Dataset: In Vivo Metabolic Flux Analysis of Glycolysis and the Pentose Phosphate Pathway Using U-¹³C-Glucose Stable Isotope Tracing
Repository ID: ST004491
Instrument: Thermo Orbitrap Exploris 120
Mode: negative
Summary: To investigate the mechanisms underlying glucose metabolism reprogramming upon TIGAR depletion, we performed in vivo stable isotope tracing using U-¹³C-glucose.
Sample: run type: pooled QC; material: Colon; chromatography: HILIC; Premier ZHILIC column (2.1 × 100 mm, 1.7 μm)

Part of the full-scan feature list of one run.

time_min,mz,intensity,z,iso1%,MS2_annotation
4.73,408.1625,4.5e5,1,18,
4.76,449.1891,3.7e5,1,21,
4.95,572.0800,1.6e7,1,21,
4.95,594.0620,1.9e6,1,20,
4.95,610.0358,9.5e5,1,19,
4.95,628.9979,7.0e5,1,43,
4.95,627.9995,4.0e5,-,-,
5.03,410.5632,4.4e5,2,34,
5.04,521.9985,1.5e6,1,13,
5.04,608.1500,3.9e5,1,26,
5.05,701.0773,1.2e7,1,26,
5.05,486.0218,1.7e6,1,22,
5.05,938.1151,1.2e6,1,43,
5.05,903.1732,6.8e5,1,26,
5.05,937.1168,6.7e5,-,-,
5.05,688.1238,6.6e5,1,17,
5.05,954.0893,5.2e5,1,45,
5.05,919.1501,5.2e5,1,24,
5.05,704.0985,4.8e5,1,18,
5.06,451.0863,4.1e6,1,11,
5.06,700.0795,2.7e6,-,-,
5.06,859.2151,1.8e6,1,23,
5.06,467.0600,1.4e6,1,12,
5.06,881.1949,1.1e6,1,28,
5.06,666.1404,7.4e5,1,19,
5.06,485.0238,7.1e5,-,-,
5.06,429.1041,5.8e5,1,12,
5.06,644.1598,5.0e5,1,16,
5.06,897.1700,4.6e5,1,28,
5.06,625.2568,1.7e6,1,27,
5.07,556.1644,5.3e5,1,21,
5.07,759.2434,4.8e5,1,29,
5.08,887.2905,1.4e6,1,41,
5.08,889.3036,5.8e5,1,42,
5.17,611.2417,1.2e6,1,26,
5.19,692.0597,5.9e5,1,47,
5.19,998.1412,3.8e5,-,-,
5.19,670.0778,4.4e6,1,53,
5.19,406.0014,3.2e6,1,20,
5.19,635.1419,3.1e6,1,27,
5.19,651.1154,1.4e6,1,28,
5.19,976.1625,6.7e5,1,72,
5.19,999.1416,5.5e5,1,75,
5.19,993.1815,4.1e5,1,43,
5.19,1028.1183,3.9e5,1,58,
5.20,664.1167,9.8e6,1,26,
5.20,669.0791,3.0e6,-,-,
5.20,613.1597,9.6e5,1,25,
5.21,673.0711,3.8e5,1,31,
5.22,1017.1409,1.1e6,1,70,
5.22,1016.1416,7.5e5,-,-,
5.22,413.0801,5.6e5,1,17,
5.22,982.2031,4.5e5,1,57,
5.22,653.1389,4.0e7,1,27,
5.22,675.1208,1.4e6,1,26,
5.23,693.1179,1.1e7,1,26,C20H27N10O14P2-
5.23,614.1345,2.8e6,1,27,
5.23,710.0571,8.0e5,1,55,
5.23,1040.1814,7.5e5,1,45,
5.23,1022.1833,6.7e5,1,43,
5.23,691.0941,6.0e5,1,27,
5.23,1000.2023,5.8e5,1,40,
5.24,445.9805,4.7e6,1,22,
5.24,665.1407,1.0e6,1,26,
5.24,715.1001,6.1e5,1,26,C20H26N10NaO14P2-
5.24,709.0592,5.1e5,-,-,
5.24,538.0820,4.1e5,1,25,
5.25,462.9940,5.9e5,1,26,
5.26,712.2882,4.2e5,1,41,
5.27,1009.1634,2.2e6,1,38,
5.27,432.5760,4.1e5,2,40,
5.27,1026.1031,3.9e5,1,60,
5.28,808.1173,3.2e6,1,27,
5.28,403.5551,2.1e6,2,30,
5.28,969.1841,2.0e6,1,41,
5.28,425.0801,1.0e6,1,17,
5.28,719.0187,6.5e5,1,31,
5.28,562.0352,5.2e5,1,16,
5.28,684.0831,4.3e5,1,27,
5.28,578.0086,4.1e5,1,22,
5.29,540.0533,4.3e7,1,19,
5.29,662.1010,1.3e7,1,27,
5.29,993.6548,7.9e5,2,71,
5.29,774.0932,1.1e7,1,30,
5.29,652.0456,1.4e6,1,21,
5.29,615.1538,5.3e5,1,23,
5.30,796.0752,1.0e6,1,28,
5.30,943.0031,7.9e5,1,31,
5.30,812.0490,4.9e5,1,27,
5.31,866.0727,1.7e6,1,59,
5.31,809.1552,1.7e6,1,38,
5.31,865.0734,1.5e6,-,-,
5.31,831.1359,7.0e5,1,34,
5.31,978.0644,5.1e5,1,53,
5.31,687.1059,4.9e5,1,25,
5.32,580.1214,1.8e6,1,22,
5.32,735.1763,7.2e5,1,31,
5.32,958.1278,5.4e5,1,31,
5.32,426.9864,5.1e5,1,15,
5.33,936.1459,2.3e6,1,34,
5.33,477.0084,1.7e6,1,23,
5.33,620.1005,1.1e6,1,21,C17H28N5O16P2-
5.33,476.0105,7.2e5,-,-,
5.33,442.0731,6.8e5,1,13,
5.34,547.0829,2.8e7,1,16,C14H29O18P2-
5.34,569.0648,2.3e6,1,17,C14H28NaO18P2-
5.34,878.0453,2.1e6,1,28,
5.34,843.1092,1.5e6,1,22,
5.34,585.0387,1.2e6,1,15,
5.34,751.0540,6.3e5,1,45,
5.34,990.0376,5.9e5,1,33,
5.34,715.9927,5.6e5,1,20,
5.34,877.0468,4.5e5,-,-,
5.34,750.0555,4.2e5,-,-,
5.34,541.1162,3.8e5,1,20,
5.35,737.0385,9.4e5,1,45,
5.35,736.0398,6.8e5,-,-,
5.35,859.0830,6.1e5,1,22,
5.35,462.9929,1.5e6,1,25,
5.35,461.9949,7.5e5,-,-,
5.35,428.0575,6.8e5,1,14,
5.35,777.2061,6.6e5,1,31,
5.35,446.1411,4.0e5,1,20,
5.35,608.1495,4.0e5,1,24,
5.41,614.1238,1.2e6,1,25,
5.41,636.1990,4.3e5,1,26,
5.43,827.1971,7.3e5,1,33,
5.43,504.0772,5.1e5,1,20,
5.43,548.0590,4.5e5,1,17,
5.43,512.9837,3.7e5,1,40,
5.44,422.9536,6.5e6,1,21,
5.44,647.0642,5.7e6,1,23,
5.53,663.0474,1.6e6,1,28,
5.54,558.0638,7.1e6,1,19,C15H22N5O14P2-
5.54,628.0558,1.3e6,1,23,
5.54,644.0286,7.2e5,1,25,
5.54,634.5335,6.7e5,2,51,
5.54,662.9930,6.7e5,1,52,
5.54,409.0423,6.5e5,1,18,
5.54,835.0065,5.8e5,1,50,
5.54,661.9929,5.7e5,-,-,
5.54,391.0322,5.3e5,-,-,
5.55,705.9984,1.9e6,1,38,
5.55,800.0685,1.3e6,1,24,
5.55,1007.0194,6.3e5,1,52,
5.55,816.0439,6.2e5,-,-,
5.55,494.0474,4.3e5,-,-,
5.55,834.0059,4.0e5,-,-,
5.56,606.0737,2.1e8,1,23,
5.56,402.9950,1.2e6,1,7,
5.56,563.0672,7.5e5,1,25,
5.56,738.1159,7.4e5,1,34,
5.56,612.0940,5.7e5,-,-,
5.56,954.1195,2.1e6,1,36,
5.57,519.0530,2.4e6,1,20,
5.57,577.0585,7.8e5,-,-,C15H23N4O16P2-
5.58,695.0859,4.8e6,1,26,
5.58,1043.1326,1.0e6,1,38,
5.59,517.0372,3.2e6,1,17,C13H19N4O14P2-
5.59,446.9646,1.4e6,1,20,
5.59,463.9779,4.4e5,1,33,
5.60,766.1070,2.2e6,1,26,
5.60,470.0465,1.1e6,1,14,
5.60,752.1313,8.1e5,1,25,
5.60,648.0954,7.5e5,1,20,
5.60,399.9739,1.3e6,1,23,
5.61,481.0499,1.1e6,1,17,
5.66,432.9843,1.8e6,1,20,
5.68,473.0464,1.8e6,1,17,
5.68,462.0665,4.5e5,1,20,
5.68,474.9946,4.1e5,1,20,
5.68,577.0938,3.7e5,-,-,
5.69,487.0619,3.9e7,1,17,
5.69,1032.0485,1.6e6,1,50,
5.69,753.0781,1.4e6,1,27,
5.69,633.1195,1.2e6,1,32,
5.69,509.0441,1.1e6,1,16,
5.69,788.0144,1.0e6,1,41,
5.69,493.0817,9.7e5,1,8,
5.69,769.0518,7.6e5,1,27,
5.69,663.0472,6.6e5,1,29,
5.69,489.0101,6.5e5,1,26,
5.69,543.9797,6.5e5,1,41,
5.69,1031.0497,6.0e5,-,-,
5.69,997.1098,5.8e5,1,35,
5.69,544.0832,5.8e5,1,16,
5.69,779.1769,5.8e5,-,-,
5.69,787.0158,5.5e5,-,-,
5.69,529.0178,5.4e5,1,20,
5.69,525.0179,5.3e5,1,15,
5.69,420.9298,5.1e5,1,22,
5.69,542.9816,4.3e5,-,-,
5.69,517.0722,4.2e5,1,15,
5.69,390.0885,3.8e5,-,-,
5.70,535.0367,7.0e6,1,19,UDP-xylose; C14H22N2O16P2 [M-H]-
5.70,731.1340,7.1e5,1,24,
5.70,739.9331,5.5e5,-,-,
5.70,885.9896,5.4e5,1,49,
5.71,593.8754,8.0e5,1,31,
5.71,592.8775,4.3e5,-,-,
